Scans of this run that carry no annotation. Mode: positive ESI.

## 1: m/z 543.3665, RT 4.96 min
Mass;Relative
428.3636;18
450.3542;5
508.3450;11
508.4186;5
510.3655;100
525.3723;4
543.3654;76

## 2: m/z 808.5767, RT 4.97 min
Mass;Relative
184.0727;11
667.5280;1
772.4870;1
790.5749;23
791.5325;2
808.5821;100

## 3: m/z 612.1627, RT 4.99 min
Mass;Relative
207.0353;12
223.0621;18
267.0042;7
281.0497;95
297.0815;46
299.0626;19
355.0688;100
371.0972;28
371.1154;17
373.0882;8
489.0498;7
505.0924;23
595.1356;12
595.1571;10

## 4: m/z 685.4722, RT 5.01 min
Mass;Relative
59.0642;4
60.0678;7
184.0790;7
283.0478;5
295.1676;15
301.1365;8
407.3144;14
429.0929;8
502.4698;13
643.2881;12
643.3141;12
644.2941;100
644.3265;17

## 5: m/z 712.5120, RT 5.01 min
Mass;Relative
59.0633;1
88.1133;5
341.0164;3
659.5633;6
712.5068;100

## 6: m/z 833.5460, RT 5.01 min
Mass;Relative
219.1788;14
442.2951;20
542.3067;12
580.3516;17
598.3484;15
650.4965;40
704.3795;51
771.4852;12
773.5032;100
773.5471;17
774.5073;25
780.5302;17
816.4819;10
816.5233;12

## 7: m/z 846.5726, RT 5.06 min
Mass;Relative
184.0743;2
219.1745;2
413.2728;1
455.3127;2
663.4897;8
663.5214;2
717.3886;3
773.4324;1
773.4550;2
787.4822;12
787.5444;2
829.5107;12
829.5808;2
846.5647;100

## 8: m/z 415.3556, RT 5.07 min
Mass;Relative
123.0819;5
135.0720;9
151.0736;57
165.0909;9
177.0954;24
191.1138;24
205.1223;17
275.2006;6
341.3040;15
359.3156;7
366.3477;12
397.3523;5
398.3700;7
415.3602;100

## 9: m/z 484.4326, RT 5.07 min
Mass;Relative
270.2788;7
417.3757;12
431.4308;4
435.3817;100
449.3980;6
449.4326;49
467.3658;17
467.4043;43
467.4247;65
484.4342;44

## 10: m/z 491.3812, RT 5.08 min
Mass;Relative
59.0630;100
101.0694;9
101.1095;22
459.3888;39
473.4396;40
474.3133;20

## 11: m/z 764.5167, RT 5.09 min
Mass;Relative
184.0710;7
302.1498;9
579.5468;26
623.4683;6
623.5110;11
677.5383;12
697.5124;16
697.5392;13
697.5615;5
698.5392;10
746.4692;7
746.5105;23
746.5386;9
764.5228;100

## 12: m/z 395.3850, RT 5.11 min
Mass;Relative
69.0688;5
83.0869;5
150.0327;11
241.2161;9
377.1295;6
377.3242;6
377.3657;100

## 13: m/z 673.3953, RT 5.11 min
Mass;Relative
184.0714;22
496.3237;37
497.2706;18
590.1074;40
673.3936;100

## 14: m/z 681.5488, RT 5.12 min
Mass;Relative
184.0703;2
335.1796;2
433.1374;3
468.4698;2
498.4853;7
509.1873;3
552.3212;2
565.2514;2
583.2659;2
621.3094;9
622.4800;24
639.3289;6
664.4414;1
681.5459;100

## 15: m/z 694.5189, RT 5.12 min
Mass;Relative
407.2680;5
474.4738;7
579.5330;93
694.5179;100

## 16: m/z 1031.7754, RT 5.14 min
Mass;Relative
583.2326;17
1031.7616;100

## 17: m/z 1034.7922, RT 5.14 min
Mass;Relative
413.2757;16
414.2665;19
495.4638;21
644.2523;14
644.2894;31
644.3132;14
697.5130;25
697.5457;100
698.5212;20
999.7646;49
1025.8658;24
1034.7974;80

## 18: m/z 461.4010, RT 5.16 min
Mass;Relative
71.0622;4
153.0515;4
155.0728;9
177.0891;3
191.1073;3
347.3058;2
359.3007;3
373.3051;2
401.3834;6
419.3526;18
426.3688;6
429.3717;23
443.3637;3
461.3988;100

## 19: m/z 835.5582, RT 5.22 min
Mass;Relative
219.1733;6
308.1258;4
336.1907;2
364.1890;15
492.4800;3
493.4817;6
511.4981;2
526.2921;5
582.3535;7
688.3987;2
744.4518;2
775.4651;2
817.5887;13
835.5634;100

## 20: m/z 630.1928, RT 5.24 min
Mass;Relative
207.0280;8
223.0608;22
281.0482;22
281.0656;7
297.0757;12
297.0892;8
299.0817;9
341.0142;16
355.0724;44
371.1065;72
429.0880;8
445.1146;11
445.1394;14
630.1910;100

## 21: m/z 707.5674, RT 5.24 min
Mass;Relative
500.4768;3
518.4839;1
524.5028;13
648.4895;21
707.5668;100

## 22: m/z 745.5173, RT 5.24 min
Mass;Relative
642.4109;5
713.4885;100

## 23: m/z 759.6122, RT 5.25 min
Mass;Relative
184.0722;20
701.5571;100
759.6091;20

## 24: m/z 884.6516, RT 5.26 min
Mass;Relative
184.0713;12
624.4942;10
799.5229;6
808.5833;100
824.5200;4
826.5887;59

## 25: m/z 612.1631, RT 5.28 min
Mass;Relative
207.0322;12
223.0630;23
266.9987;6
281.0512;100
297.0830;67
299.0628;10
355.0700;79
371.1022;5
373.0804;9
595.1372;29
612.1630;87

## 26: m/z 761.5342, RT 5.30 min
Mass;Relative
184.0732;13
185.0775;5
219.1765;7
632.3263;5
664.4589;5
702.5410;7
702.5667;12
703.5636;100
723.5441;15
731.5337;10
761.5449;76

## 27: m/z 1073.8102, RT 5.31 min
Mass;Relative
540.4683;7
664.4481;4
664.4745;20
665.4857;4
723.5419;87
724.5557;9
724.5765;9
1073.8108;100

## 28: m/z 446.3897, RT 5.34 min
Mass;Relative
165.0905;100
279.2691;6
428.3781;11
429.3726;71

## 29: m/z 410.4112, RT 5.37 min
Mass;Relative
59.0648;100
132.1404;39
149.0199;55
150.0231;21
151.0245;25
281.1751;6
393.2577;30
393.2893;85
393.3739;7

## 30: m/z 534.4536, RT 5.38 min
Mass;Relative
88.0762;2
88.1132;11
106.0838;5
106.0947;2
106.1011;7
165.0894;13
431.3444;6
439.1189;4
475.2924;1
475.3077;3
499.4402;4
517.3300;4
517.3442;11
534.4501;100

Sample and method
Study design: Huh-7 (HuH-7 Lok) hepatoma cells with stable overexpression or shRNA knockdown of NAFLD-associated genes (GCKR, PPP1R3B, TM6SF2) were lipid-starved and loaded with oleic acid. Untargeted lipidomics compares each modified line with its vector or non-targeting control.
Method: positive mode QTOF lipidomics
Run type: pooled QC
Study: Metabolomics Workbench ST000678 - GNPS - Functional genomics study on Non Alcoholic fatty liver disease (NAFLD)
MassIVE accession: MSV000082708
